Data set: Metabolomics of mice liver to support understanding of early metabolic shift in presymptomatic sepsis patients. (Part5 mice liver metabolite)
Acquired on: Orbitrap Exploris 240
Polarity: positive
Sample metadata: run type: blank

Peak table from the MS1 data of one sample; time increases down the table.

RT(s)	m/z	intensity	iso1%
67	253.860	3.6e4	-
67	354.769	3.2e4	-
69	463.827	6.0e4	-
69	467.801	5.9e4	-
69	144.997	4.7e4	-
69	445.798	3.5e4	-
70	481.818	5.1e4	-
70	464.826	4.9e4	-
70	98.980	3.8e4	-
70	144.013	3.1e4	-
70	389.808	3.1e4	-
70	478.840	2.7e4	-
70	92.996	2.2e4	-
71	400.800	1.3e5	-
71	81.954	7.2e4	-
71	461.830	4.8e4	-
71	488.822	3.3e4	-
71	479.854	2.8e4	-
71	96.982	8.4e4	-
71	470.811	6.1e4	-
71	107.974	5.8e4	-
71	133.974	3.1e4	-
71	398.805	2.9e4	-
72	90.948	9.2e4	-
72	87.968	5.7e4	-
73	140.143	2.0e5	-
73	135.081	1.7e5	-
73	106.086	1.4e5	-
73	76.076	7.3e4	-
73	253.017	6.5e4	-
73	107.086	5.5e4	-
73	152.086	4.7e4	-
74	271.897	2.4e4	-
74	130.982	2.2e4	-
74	113.107	2.2e4	-
74	306.895	4.9e4	-
75	505.831	1.2e5	21
75	102.128	4.3e4	-
75	503.836	2.7e4	-
75	527.834	2.6e4	-
75	139.988	2.4e4	-
75	522.857	2.2e4	-
76	158.977	2.4e4	-
77	120.102	2.8e5	-
77	72.937	8.1e4	-
77	150.112	6.4e4	-
77	104.107	4.7e4	-
77	168.066	2.5e4	-
78	217.884	2.3e4	-
79	117.946	2.4e4	-
79	79.956	1.6e5	-
79	164.128	5.3e4	-
80	136.953	8.7e4	-
80	180.967	3.5e4	-
81	252.144	4.6e4	-
81	181.951	4.4e4	-
81	126.055	3.4e4	-
82	318.792	7.3e4	-
82	134.961	1.7e5	-
82	252.897	1.2e5	-
82	72.961	1.1e5	-
82	121.954	9.7e4	-
82	175.988	8.2e4	-
82	146.937	7.2e4	-
82	71.973	6.1e4	-
83	85.028	3.0e5	-
83	118.943	2.7e5	-
83	68.130	2.1e5	-
83	119.959	2.0e5	-
83	66.116	1.9e5	-
83	115.963	1.7e5	-
83	68.129	1.4e5	-
83	66.115	1.3e5	-
83	418.811	1.1e5	-
83	158.962	1.0e5	-
83	159.946	9.0e4	-
84	193.151	9.0e4	-
84	74.953	9.0e4	-
84	294.884	6.8e4	-
84	288.097	6.5e4	-
84	129.998	5.4e4	-
84	281.899	1.4e5	-
84	281.876	7.4e4	-
85	313.310	2.0e5	24
86	122.009	4.0e4	-
86	217.884	2.4e4	-
86	346.009	2.3e4	-
86	182.102	9.8e4	-
86	165.076	7.3e4	-
86	187.058	3.6e4	-
86	69.034	2.5e4	-
86	166.050	2.2e4	-
87	252.144	8.1e4	-
88	114.091	2.1e5	-
88	178.956	2.4e4	-
89	280.905	3.4e4	-
90	138.055	1.0e5	-
91	136.953	8.2e4	-
92	176.972	2.5e5	-
92	177.956	2.4e5	-
92	96.982	8.0e4	-
92	81.954	7.0e4	-
92	165.076	5.0e4	-
92	389.808	4.1e4	-
92	158.977	3.5e4	-
92	398.805	3.4e4	-
92	271.897	2.7e4	-
92	152.972	2.6e4	-
93	73.969	2.7e5	-
93	163.940	2.5e5	-
93	484.828	2.2e5	14
93	172.992	2.1e5	-
93	470.812	2.0e5	-
93	480.836	1.7e5	11
93	463.808	1.6e5	-
93	90.971	1.5e5	-
93	119.959	1.4e5	-
93	460.830	1.1e5	-
93	488.822	1.0e5	-
93	485.811	9.4e4	-
93	481.818	8.9e4	-
93	467.801	8.6e4	-
93	181.951	8.5e4	-
93	322.879	8.1e4	-
93	164.948	7.9e4	-
93	112.051	7.7e4	-
93	461.830	7.3e4	-
93	180.967	7.0e4	-
93	279.884	6.6e4	-
93	445.798	6.5e4	-
93	471.796	6.1e4	-
93	489.806	5.7e4	-
93	309.870	5.6e4	-
93	144.102	5.5e4	-
93	94.065	5.4e4	-
93	154.982	4.7e4	-
93	144.997	4.6e4	-
93	116.962	4.3e4	-
93	466.819	4.2e4	-
93	422.804	4.0e4	-
93	465.807	3.9e4	-
93	408.787	3.8e4	-
93	478.840	3.8e4	-
93	487.838	3.7e4	-
93	479.852	3.5e4	-
93	172.008	3.4e4	-
93	160.961	3.4e4	-
93	468.819	3.3e4	-
93	483.817	2.9e4	-
93	426.799	2.9e4	-
93	461.812	2.6e4	-
93	280.890	2.6e4	-
93	495.797	2.6e4	-
93	135.945	2.5e4	-
93	144.013	2.3e4	-
93	214.107	2.3e4	-
94	114.091	2.1e5	-
95	103.050	5.4e4	-
98	154.097	2.2e4	-
101	176.000	2.2e4	-
101	99.964	2.2e4	-
105	127.073	1.2e5	-
107	112.039	2.3e4	-
109	160.133	2.3e4	-
112	431.818	1.3e5	17
112	295.892	4.8e4	-
112	173.961	4.7e4	-
112	254.139	4.0e4	-
112	322.916	3.8e4	-
113	173.165	8.6e4	-
113	429.823	3.4e4	-
113	430.823	2.1e4	-
113	256.275	2.1e5	-
113	140.143	1.1e5	-
114	167.091	3.3e5	7
114	114.091	2.4e5	-
114	149.961	4.5e4	-
114	225.126	3.5e4	-
114	119.070	2.9e4	-
114	102.972	2.5e4	-
115	159.013	1.1e5	-
115	192.972	2.5e4	-
115	184.118	2.2e4	-
116	189.073	1.5e5	-
116	75.044	4.6e4	-
116	88.112	3.2e4	-
116	79.021	2.7e4	-
116	93.055	2.6e4	-
117	150.969	1.9e5	-
117	149.081	3.4e4	-
117	88.968	3.2e4	-
118	132.958	2.9e5	-
118	163.977	3.7e4	-
118	103.979	2.3e4	-
118	88.076	2.5e5	-
118	104.963	8.2e4	-
120	146.118	1.3e5	-
121	229.227	3.3e4	-
121	258.901	2.8e4	-
124	113.060	1.8e5	-
